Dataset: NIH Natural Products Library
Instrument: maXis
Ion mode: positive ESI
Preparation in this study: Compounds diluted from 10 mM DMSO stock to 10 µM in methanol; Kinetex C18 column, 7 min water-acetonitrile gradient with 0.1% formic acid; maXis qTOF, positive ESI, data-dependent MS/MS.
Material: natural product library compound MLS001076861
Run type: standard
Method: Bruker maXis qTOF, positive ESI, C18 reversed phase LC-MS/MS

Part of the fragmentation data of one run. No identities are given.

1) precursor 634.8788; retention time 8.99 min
226.9510 100
158.9656 47
227.9758 19
362.9593 14
176.1082 13
121.1060 13
304.9299 13
283.2665 13
310.3173 12
474.3066 12

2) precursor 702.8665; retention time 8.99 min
226.9518 100
158.9660 30
289.0865 13
700.5541 12
668.9688 11
169.1992 10
252.8657 10
362.9397 10
403.1973 10
578.9767 10

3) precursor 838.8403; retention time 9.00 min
226.9523 100
362.9264 40
158.9649 28
243.9448 21
265.9705 18
430.9146 17
505.8990 13
105.9128 13
301.2052 13
221.9399 12

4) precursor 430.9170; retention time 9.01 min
158.9668 100
311.2969 94
312.2979 67
249.8418 45
371.1751 42
283.2654 40
429.3200 38
282.9573 37
195.1732 31
387.2509 28

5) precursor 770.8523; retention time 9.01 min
226.9528 100
158.9631 47
362.9291 33
430.9248 23
294.9417 17
728.5127 17
281.9337 15
187.9589 15
417.0193 14
270.9741 13

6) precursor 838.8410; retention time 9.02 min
226.9499 100
158.9638 65
362.9270 40
294.9382 28
430.9135 21
175.1185 19
165.8548 15
431.9165 14
197.0881 14
433.3448 13

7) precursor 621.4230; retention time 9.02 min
621.4203 100
315.0589 49
335.0645 38
311.2924 31
252.8687 30
283.2654 23
522.2256 22
240.9623 22
521.2235 19
333.0555 17

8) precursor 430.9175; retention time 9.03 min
311.2969 100
158.9620 57
312.3089 45
100.9114 36
156.9898 31
226.9570 29
429.3165 28
275.1870 27
224.8481 22
313.2914 21

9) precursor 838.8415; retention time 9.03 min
226.9505 100
158.9621 26
265.9634 15
294.9440 11
362.9260 11
282.1073 9
312.8300 9
121.0725 9
145.0657 9
226.9902 8

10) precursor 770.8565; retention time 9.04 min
226.9522 100
158.9643 57
710.4044 26
108.0794 20
362.9192 20
159.9660 17
127.0398 14
256.9860 12
294.9580 12
439.1183 12

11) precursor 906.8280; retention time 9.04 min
226.9508 100
430.9141 25
216.9151 17
311.2991 13
265.9564 11
362.9231 11
904.6182 11
367.1671 10
608.4286 10
388.1675 9

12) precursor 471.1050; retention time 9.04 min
172.1140 100
116.0537 47
121.1404 31
469.3844 31
129.9870 29
345.2476 29
240.9685 27
283.1512 26
226.9420 22
286.0320 22

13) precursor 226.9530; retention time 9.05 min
170.0922 100
225.1419 70
182.0807 53
121.0903 50
195.0928 50
210.1134 50
209.1221 45
182.1087 41
197.1134 40
183.0894 39

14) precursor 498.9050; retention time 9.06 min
158.9648 100
226.9501 62
160.9702 31
496.8466 31
497.2604 28
479.2552 28
185.1185 27
184.8857 26
204.0872 24
216.7866 24

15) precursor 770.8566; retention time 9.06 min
226.9500 100
158.9650 51
362.9290 25
705.5835 13
381.8225 12
565.1041 11
236.1550 11
159.9639 11
117.0940 10
135.9883 10

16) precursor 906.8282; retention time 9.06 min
226.9532 100
362.9290 69
430.9196 50
158.9669 43
228.9577 39
498.9052 30
311.2939 26
711.3823 26
315.1089 25
840.7501 25

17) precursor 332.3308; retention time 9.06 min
240.2707 100
241.2789 99
215.1282 64
289.1581 55
316.2016 45
290.1743 44
315.1902 36
253.8725 34
261.0642 34
306.1955 34

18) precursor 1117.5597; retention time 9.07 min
471.1028 100
473.1040 90
472.1129 32
172.1158 29
226.9506 26
437.1862 17
158.9664 13
247.0313 13
116.0570 12
474.0988 12

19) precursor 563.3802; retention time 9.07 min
226.9523 100
158.9654 63
561.3853 47
282.2879 26
485.3264 19
216.9243 19
357.1462 19
310.3072 15
561.0566 15
555.0057 15

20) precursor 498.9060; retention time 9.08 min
158.9646 100
184.8882 64
164.9366 32
360.2004 29
432.2700 28
226.9535 27
137.0887 25
495.5756 25
452.3522 24
431.1989 24

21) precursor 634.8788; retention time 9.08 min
226.9538 100
158.9647 87
283.2599 22
371.1575 21
227.9579 19
121.1016 17
229.0891 15
230.9727 15
311.3094 15
474.3284 15

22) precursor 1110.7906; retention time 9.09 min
226.9526 100
430.9214 32
702.8660 26
294.9468 22
158.9644 21
362.9319 20
498.9018 18
271.1555 17
478.8254 16
566.8901 15

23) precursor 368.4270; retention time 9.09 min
368.4297 100
197.0442 34
328.1590 33
150.1003 32
282.2726 32
280.2998 32
242.2443 31
110.9319 27
284.2892 27
293.1357 27

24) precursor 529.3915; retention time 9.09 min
140.1455 100
226.9519 72
109.1010 62
526.3082 50
283.2538 50
483.9214 49
461.2426 48
186.0952 45
248.2567 45
307.1095 44

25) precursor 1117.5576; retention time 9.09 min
473.1039 100
471.1107 86
472.1099 60
226.9568 57
172.1130 44
474.0938 35
116.0512 28
158.9594 26
362.9290 25
227.9567 24

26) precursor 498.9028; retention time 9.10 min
158.9634 100
226.9511 28
145.9571 19
259.1326 18
230.9307 18
472.7387 17
124.8336 15
159.9646 15
453.3728 13
191.1767 12

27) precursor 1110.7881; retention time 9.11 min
226.9528 100
430.9196 53
362.9203 34
566.8943 27
634.8732 21
250.1354 17
469.9387 16
498.9049 16
300.8909 15
316.3900 15

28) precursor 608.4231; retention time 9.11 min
158.9718 100
355.0720 87
400.9941 83
606.4210 78
135.0001 77
282.2824 76
489.0485 68
608.4224 68
320.8877 67
124.0211 65

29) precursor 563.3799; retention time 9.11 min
563.3749 100
226.9515 77
158.9626 66
181.9803 24
301.0324 23
184.8780 23
514.4492 22
282.2924 20
469.9646 20
249.0192 19

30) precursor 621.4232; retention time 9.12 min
317.0586 100
619.4232 100
333.0710 82
242.9572 78
597.3372 75
523.2350 71
315.0529 64
320.8687 53
402.8456 51
311.2967 48

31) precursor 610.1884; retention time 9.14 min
221.0826 100
299.0598 77
158.9656 70
226.9563 66
400.9873 66
281.0460 54
356.0714 53
310.3036 44
243.1521 42
283.2893 42

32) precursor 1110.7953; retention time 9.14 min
226.9501 100
362.9262 77
498.8975 45
430.9175 29
242.9307 27
605.9229 25
647.4303 24
227.9872 22
227.9474 21
294.9419 21

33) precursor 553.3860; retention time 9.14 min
550.6265 100
551.3989 72
551.6476 48
298.3492 46
500.3087 39
527.9382 38
227.1976 37
214.1194 35
299.2973 34
520.8601 34

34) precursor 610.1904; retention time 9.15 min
149.0406 100
266.9966 71
285.0071 59
544.0144 54
226.9577 52
355.0738 52
402.9808 52
287.0065 48
200.9492 48
202.1415 42

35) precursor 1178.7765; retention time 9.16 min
226.9508 100
430.9207 39
362.9307 36
498.9146 33
115.1061 32
431.0038 32
633.1382 30
572.8667 29
296.8715 27
566.8976 27

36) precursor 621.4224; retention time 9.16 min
621.4177 100
523.2267 46
363.3341 39
618.4410 36
145.9665 34
158.9685 32
298.9326 32
304.9641 31
382.8230 31
141.0928 30

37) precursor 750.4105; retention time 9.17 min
709.3817 100
711.3805 63
710.3824 47
693.3491 32
712.3831 21
695.3487 17
694.3550 16
653.3201 11
387.2090 7
696.3541 6

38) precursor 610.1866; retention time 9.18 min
281.0554 100
221.0850 91
285.0090 83
355.0665 71
356.0752 69
282.2797 59
310.3151 55
419.9966 53
269.9792 52
223.0584 51

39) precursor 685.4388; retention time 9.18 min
133.0795 100
426.0796 91
185.9126 87
384.3972 85
158.9939 83
226.9485 83
243.0061 83
298.2959 83
410.8451 83
441.2277 79

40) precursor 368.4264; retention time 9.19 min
368.4287 100
118.9708 29
111.0803 25
110.0569 22
324.2361 21
324.3132 19
146.0938 18
96.9211 17
188.8933 17
325.3229 16

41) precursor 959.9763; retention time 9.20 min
158.9634 100
242.9194 64
537.4005 47
570.8054 37
362.9242 36
254.9995 33
352.9011 33
903.4653 33
362.3405 33
632.6970 30

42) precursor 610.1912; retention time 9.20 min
226.9505 100
283.2624 77
344.9674 68
299.0596 60
586.9922 53
317.1898 51
225.0558 48
266.9916 46
281.0569 46
268.9959 43

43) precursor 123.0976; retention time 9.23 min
107.0710 100
106.0670 98
108.0764 44

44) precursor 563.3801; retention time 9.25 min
563.3729 100
193.0603 38
255.0884 36
560.3165 32
542.9512 31
560.9999 29
358.1397 28
355.9284 27
532.3646 25
241.9648 24

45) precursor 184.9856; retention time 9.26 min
98.9637 100
117.9894 37
139.9814 37
100.9595 36
169.0770 31
115.0569 30
99.9681 30
114.9546 28
159.9616 25
116.9713 22

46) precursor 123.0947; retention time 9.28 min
107.0745 100
120.0805 41
121.0837 34
106.0610 30

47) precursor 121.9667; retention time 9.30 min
106.0665 100
107.0731 31
97.4902 30
108.8223 10

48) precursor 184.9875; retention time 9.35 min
126.9648 100
116.9704 96
98.9571 67
114.9610 56
100.9590 54
153.9799 51
170.0880 49
101.9622 47
172.1083 44
125.9579 42

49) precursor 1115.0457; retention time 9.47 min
194.0338 100
196.0335 22
197.0352 16
448.7775 13
230.1564 13
147.0990 12
959.1940 12
195.0326 12
145.9858 11
176.0209 11

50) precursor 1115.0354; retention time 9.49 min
194.0354 100
196.0348 74
195.0361 27
150.0342 21
178.0254 20
197.0420 18
192.0249 18
165.0053 16
233.9857 15
202.0256 14

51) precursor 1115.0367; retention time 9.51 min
194.0336 100
196.0356 65
195.0370 25
892.8610 21
113.0696 15
259.0072 15
803.9178 15
1002.5055 14
177.9882 14
629.5576 13

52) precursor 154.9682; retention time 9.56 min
113.9602 100

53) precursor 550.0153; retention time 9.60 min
306.8119 100
417.2273 98
444.7336 98
524.6818 88
389.3334 85
478.7843 85
460.9800 80
465.7741 73
381.2156 72
428.7705 72

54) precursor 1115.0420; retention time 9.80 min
194.0347 100
196.0335 100
195.0410 54
170.9768 38
639.6094 35
464.5599 34
202.0112 30
934.4760 30
930.5922 29
226.9516 28

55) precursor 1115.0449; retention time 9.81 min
194.0331 100
196.0350 38
195.0358 19
153.9922 18
794.7960 16
177.0308 16
151.8881 14
347.2447 14
192.0248 14
956.9074 12

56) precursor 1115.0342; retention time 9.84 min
194.0349 100
195.0343 31
196.0331 27
174.9949 15
543.1136 13
943.9664 12
197.0380 12
212.0594 12
897.3973 12
961.7027 12

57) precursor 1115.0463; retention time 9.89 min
194.0330 100
195.0315 38
196.0355 27
207.1293 23
944.9692 21
805.5934 21
173.0807 19
907.8190 19
984.7432 19
921.9478 18

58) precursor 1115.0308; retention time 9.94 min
194.0340 100
196.0302 47
195.0410 35
893.2416 32
678.6285 30
211.0956 24
197.0354 23
861.2107 23
943.9615 21
197.0857 20

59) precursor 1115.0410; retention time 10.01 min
194.0366 100
196.0411 31
148.9632 29
236.1610 29
1060.4032 29
839.6132 24
186.9263 23
192.0136 22
195.0426 22
917.8613 21
